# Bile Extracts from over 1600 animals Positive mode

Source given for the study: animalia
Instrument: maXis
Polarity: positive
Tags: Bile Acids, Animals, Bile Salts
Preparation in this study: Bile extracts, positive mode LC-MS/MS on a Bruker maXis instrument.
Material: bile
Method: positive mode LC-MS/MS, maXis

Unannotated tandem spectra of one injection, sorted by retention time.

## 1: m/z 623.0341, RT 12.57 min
289.9418|8
331.9514|12
351.9579|8
393.9756|23
413.9742|15
415.9753|12
455.9870|21
457.9847|7
475.9928|23
477.9887|37
540.0059|100
541.0059|11
558.0187|34
623.0318|97

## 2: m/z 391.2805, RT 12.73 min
148.9799|7
149.0210|100
150.0222|13
167.0147|6
216.9750|6
268.9295|4
272.8885|8
283.1435|5
302.8265|5
307.1375|6
325.1437|9
328.1673|7
347.1836|12
353.9555|5

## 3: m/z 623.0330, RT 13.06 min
289.9454|8
331.9545|13
351.9602|11
393.9727|26
413.9758|13
415.9734|13
455.9870|22
457.9834|6
475.9929|21
477.9891|38
540.0054|94
541.0071|11
558.0158|33
623.0324|100

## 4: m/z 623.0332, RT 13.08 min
289.9446|8
331.9519|12
351.9583|8
393.9687|23
413.9774|17
415.9708|13
455.9875|21
457.9850|7
475.9947|24
477.9896|38
540.0067|100
541.0096|11
558.0173|31
623.0317|82

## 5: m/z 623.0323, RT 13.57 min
289.9433|8
331.9547|13
351.9577|8
393.9704|20
413.9774|16
415.9691|14
455.9895|19
457.9834|6
475.9945|22
477.9889|31
540.0079|100
541.0082|10
558.0182|31
623.0314|80

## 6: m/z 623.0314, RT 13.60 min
289.9431|7
331.9530|14
351.9594|10
393.9691|26
413.9752|17
415.9705|15
455.9835|21
457.9852|7
475.9944|26
477.9885|43
540.0061|100
541.0093|14
558.0164|37
623.0320|96
